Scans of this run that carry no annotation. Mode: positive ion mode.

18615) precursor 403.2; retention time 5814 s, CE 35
above 30% of base peak | 330.0 / 358.5
10-30% | 273.8 / 328.9 / 361.8 / 386.2
below 10% | 166.1 / 269.8 / 272.9 / 340.5

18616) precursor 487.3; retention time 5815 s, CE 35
above 30% of base peak | 191.2 / 267.2 / 276.6 / 315.2 / 403.1 / 440.8 / 469.3
10-30% | 183.0 / 213.3 / 223.0 / 235.3 / 278.3 / 286.1 / 296.2 / 305.9 / 325.5 / 329.1 / 339.2 / 346.4 / 361.6 / 398.3 / 407.2 / 411.5 / 412.1 / 438.5 / 444.5 / 450.4 / 455.0 / 459.6 / 471.3
below 10% | 229.2 / 239.4 / 297.5 / 343.8 / 402.1 / 456.5

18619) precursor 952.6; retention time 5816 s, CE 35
above 30% of base peak | 935.2 / 936.4
10-30% | 478.3 / 568.6 / 831.6 / 832.3 / 892.6
below 10% | 327.4 / 353.2 / 354.3 / 357.3 / 372.8 / 401.1 / 524.4 / 551.5 / 595.3 / 649.6 / 656.3 / 715.1 / 727.5 / 756.2 / 786.2 / 788.3 / 792.5 / 804.3 / 840.3 / 859.5 / 881.6

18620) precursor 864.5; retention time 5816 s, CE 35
above 30% of base peak | 743.3 / 847.4
below 10% | 305.5 / 309.3 / 415.3 / 477.2 / 485.3 / 520.9 / 573.3 / 611.3 / 820.7

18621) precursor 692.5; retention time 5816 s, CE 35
above 30% of base peak | 675.4 / 676.3
10-30% | 674.8
below 10% | 305.3 / 323.3 / 349.2 / 393.3 / 525.6 / 631.2

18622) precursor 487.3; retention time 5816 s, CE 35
above 30% of base peak | 240.9 / 269.0 / 291.4 / 328.9 / 403.0 / 411.1 / 429.3 / 441.2 / 451.6 / 469.7
10-30% | 187.3 / 229.0 / 255.4 / 315.2 / 343.1 / 355.4 / 358.9 / 380.0 / 424.6 / 437.1 / 442.4
below 10% | 374.0 / 397.3

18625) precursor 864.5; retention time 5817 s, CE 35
above 30% of base peak | 743.4 / 847.3
10-30% | 477.3 / 846.6
below 10% | 295.0 / 301.3 / 309.0 / 329.3 / 373.1 / 419.2 / 504.7 / 608.4 / 639.4 / 655.5

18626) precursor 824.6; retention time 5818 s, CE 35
above 30% of base peak | 807.4
10-30% | 235.1 / 483.1 / 763.6
below 10% | 265.0 / 391.4 / 525.1 / 544.5 / 579.6 / 667.0 / 794.5

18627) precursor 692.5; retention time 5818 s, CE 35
above 30% of base peak | 675.3 / 676.4
below 10% | 199.5 / 306.3 / 308.9 / 349.3 / 393.2 / 397.4 / 535.1 / 587.1 / 588.7 / 605.5 / 621.7 / 632.5 / 636.4 / 678.9

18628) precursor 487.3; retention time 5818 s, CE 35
above 30% of base peak | 165.1 / 291.3 / 313.6 / 315.2 / 357.2 / 402.9 / 429.7 / 455.9 / 469.5
10-30% | 222.1 / 247.4 / 278.3 / 314.3 / 317.5 / 367.4 / 370.0 / 397.1 / 399.3 / 418.2 / 423.3 / 427.7 / 436.2 / 437.3 / 438.2 / 440.7 / 441.4 / 442.4 / 443.2 / 451.3 / 468.5 / 470.6 / 487.7
below 10% | 277.2 / 346.2 / 349.4 / 425.5

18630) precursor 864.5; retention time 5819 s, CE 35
above 30% of base peak | 743.4 / 847.3
10-30% | 477.4
below 10% | 329.2

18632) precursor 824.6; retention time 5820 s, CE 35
above 30% of base peak | 807.3
10-30% | 393.1 / 474.3 / 586.7 / 806.4
below 10% | 265.4 / 303.2 / 387.2 / 441.4 / 526.3 / 564.7 / 573.5 / 578.5 / 656.6 / 667.3 / 696.9 / 719.3 / 722.7 / 752.4 / 760.5 / 761.7 / 763.3 / 787.9

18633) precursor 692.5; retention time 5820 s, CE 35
above 30% of base peak | 675.3 / 676.4
10-30% | 305.4
below 10% | 221.2 / 235.3 / 306.2 / 332.3 / 335.4 / 349.3 / 455.5 / 479.5 / 491.1 / 520.9 / 531.0 / 535.6 / 558.3 / 587.5 / 588.5 / 632.3 / 656.9 / 673.8

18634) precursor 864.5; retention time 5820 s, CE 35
above 30% of base peak | 743.3 / 744.3 / 847.6 / 848.5
10-30% | 846.8
below 10% | 309.2 / 329.2 / 353.2 / 357.6 / 374.4 / 401.1 / 415.3 / 416.2 / 443.4 / 477.1 / 478.6 / 521.5 / 551.6 / 595.1 / 609.2 / 638.6 / 639.4 / 640.3 / 803.4 / 820.6

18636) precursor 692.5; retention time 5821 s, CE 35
above 30% of base peak | 675.3
below 10% | 305.3 / 309.3 / 349.2 / 535.3 / 587.3 / 674.3

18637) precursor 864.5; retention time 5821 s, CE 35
above 30% of base peak | 744.4 / 847.3 / 848.4
10-30% | 329.2 / 743.3 / 846.7
below 10% | 327.3 / 330.2 / 406.7 / 433.2 / 461.2 / 477.0 / 478.3 / 508.3 / 521.0 / 582.8 / 592.5 / 609.5 / 639.1 / 640.8 / 655.3 / 656.1 / 700.2 / 742.3

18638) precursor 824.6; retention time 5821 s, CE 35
above 30% of base peak | 807.3
below 10% | 263.1 / 304.8 / 319.6 / 380.2 / 428.9 / 441.1 / 615.3 / 618.8 / 624.5 / 631.3 / 664.4 / 667.4 / 675.5 / 694.6 / 719.3 / 788.5 / 792.3 / 794.6 / 806.7

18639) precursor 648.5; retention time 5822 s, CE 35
above 30% of base peak | 631.3
10-30% | 543.1
below 10% | 226.0 / 265.2 / 292.6 / 305.2 / 315.2 / 349.1 / 349.7 / 353.2 / 411.2 / 435.6 / 448.4 / 455.2 / 587.3 / 616.6

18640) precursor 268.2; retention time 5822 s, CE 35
above 30% of base peak | 236.2 / 250.1
10-30% | 235.3
below 10% | 133.0 / 140.3 / 144.2 / 194.2 / 218.2

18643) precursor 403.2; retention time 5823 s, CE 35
above 30% of base peak | 328.9
below 10% | 216.9 / 268.9 / 272.9 / 360.9

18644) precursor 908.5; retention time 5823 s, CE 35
above 30% of base peak | 787.3 / 891.4
10-30% | 329.1 / 477.2 / 683.5
below 10% | 264.7 / 353.0 / 373.3 / 397.4 / 419.2 / 431.5 / 549.2 / 654.8 / 681.2 / 697.0 / 784.9 / 803.3 / 847.4 / 858.5 / 890.0

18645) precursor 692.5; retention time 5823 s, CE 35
above 30% of base peak | 675.3
below 10% | 305.3 / 309.1 / 349.2 / 535.2 / 587.6 / 657.6 / 674.4 / 676.0

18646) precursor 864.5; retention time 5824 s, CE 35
above 30% of base peak | 743.5 / 744.3 / 847.3 / 848.4
10-30% | 477.2 / 639.5 / 742.7
below 10% | 311.2 / 397.2 / 401.6 / 416.8 / 490.2 / 521.2 / 611.4 / 653.5 / 699.2 / 759.5 / 781.0 / 785.4 / 803.4 / 815.9

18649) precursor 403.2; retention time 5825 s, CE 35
above 30% of base peak | 328.9
10-30% | 273.0 / 361.1
below 10% | 268.8

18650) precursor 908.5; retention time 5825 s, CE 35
above 30% of base peak | 787.4 / 891.2
10-30% | 353.3 / 521.0
below 10% | 308.9 / 329.2 / 477.3 / 548.9 / 567.0 / 595.1 / 637.4 / 683.3 / 847.2 / 873.2

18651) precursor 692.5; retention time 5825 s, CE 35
above 30% of base peak | 675.4
below 10% | 221.0 / 305.2 / 349.4 / 353.1 / 393.2 / 631.2

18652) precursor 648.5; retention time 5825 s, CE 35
above 30% of base peak | 631.5
below 10% | 235.4 / 309.0 / 338.4 / 384.5 / 449.3 / 489.4 / 491.3 / 607.5

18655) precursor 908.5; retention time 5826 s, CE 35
above 30% of base peak | 787.3 / 891.5
below 10% | 327.3 / 329.3 / 341.3 / 440.9 / 459.2 / 477.3 / 479.1 / 519.7 / 521.3 / 564.6 / 637.4 / 655.2 / 683.5 / 697.1 / 699.5 / 741.2 / 743.4 / 803.4 / 847.5

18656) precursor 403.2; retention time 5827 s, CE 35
above 30% of base peak | 328.9
10-30% | 272.8
below 10% | 216.9 / 361.1 / 388.4

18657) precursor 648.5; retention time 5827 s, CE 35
above 30% of base peak | 631.4
10-30% | 630.8
below 10% | 297.1 / 305.4 / 331.2 / 349.2 / 384.1 / 491.3

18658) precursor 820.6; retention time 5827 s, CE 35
above 30% of base peak | 699.4 / 803.4
below 10% | 265.0 / 489.3 / 563.9 / 595.2 / 611.4 / 715.6 / 732.8 / 759.5 / 785.1

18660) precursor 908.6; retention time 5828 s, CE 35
above 30% of base peak | 788.3 / 891.5 / 892.5
10-30% | 786.9
below 10% | 309.1 / 329.2 / 330.2 / 373.3 / 441.4 / 464.5 / 478.1 / 533.2 / 551.5 / 656.7 / 682.2 / 683.7 / 684.5 / 804.5 / 847.1

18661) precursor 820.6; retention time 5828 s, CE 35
above 30% of base peak | 699.2 / 803.3
below 10% | 287.0 / 300.8 / 329.2 / 353.1 / 355.4 / 416.8 / 441.1 / 444.4 / 477.3 / 635.6 / 653.4

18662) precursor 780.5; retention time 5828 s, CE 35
above 30% of base peak | 466.4 / 762.9 / 763.6
10-30% | 319.6 / 353.3 / 393.3 / 449.6 / 485.4 / 664.0 / 664.9 / 702.5 / 745.0 / 750.3 / 761.9
below 10% | 235.3 / 275.3 / 303.5 / 307.0 / 309.4 / 359.0 / 387.0 / 397.1 / 418.3 / 435.6 / 439.5 / 470.6 / 510.3 / 527.0 / 580.3 / 581.6 / 586.9 / 607.5 / 623.5 / 655.7 / 703.1 / 719.7

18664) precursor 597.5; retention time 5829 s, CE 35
above 30% of base peak | 229.3 / 250.5 / 255.0 / 263.2 / 350.7 / 353.5 / 421.2 / 449.7 / 477.2 / 507.2 / 516.7 / 540.4 / 541.1 / 552.6 / 553.4 / 580.2 / 597.8
10-30% | 270.3 / 301.5 / 311.2 / 313.2 / 369.4 / 456.4 / 471.2 / 510.7

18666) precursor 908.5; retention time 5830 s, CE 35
above 30% of base peak | 787.4 / 788.3 / 891.4 / 892.3
10-30% | 329.0 / 420.0 / 464.3 / 478.4
below 10% | 330.3 / 359.4 / 371.4 / 372.8 / 426.4 / 450.3 / 460.4 / 463.2 / 521.9 / 594.0 / 625.9 / 642.8 / 684.4 / 697.1 / 724.6 / 804.5 / 823.1 / 848.4

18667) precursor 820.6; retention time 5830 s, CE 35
above 30% of base peak | 699.3 / 803.3
below 10% | 311.2 / 399.3 / 441.4 / 476.9 / 759.4 / 784.5

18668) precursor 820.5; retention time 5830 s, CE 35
above 30% of base peak | 699.4 / 803.5
10-30% | 477.3 / 595.4 / 802.8
below 10% | 255.1 / 265.1 / 311.5 / 329.1 / 355.0 / 397.2 / 401.1 / 451.4 / 466.6 / 520.6 / 567.2 / 591.2 / 690.0 / 759.5 / 801.6

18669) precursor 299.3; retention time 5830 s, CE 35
above 30% of base peak | 282.2

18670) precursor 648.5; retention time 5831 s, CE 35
above 30% of base peak | 632.4
10-30% | 631.4
below 10% | 305.4 / 306.3 / 350.4 / 492.3 / 516.7 / 588.4 / 603.3 / 630.7

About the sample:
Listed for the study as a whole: food metagenome, blank sample
MS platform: LTQ-FT (Thermo Fisher Scientific)
Run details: food: Cheese (Parmesan); organism: food metagenome
Dataset: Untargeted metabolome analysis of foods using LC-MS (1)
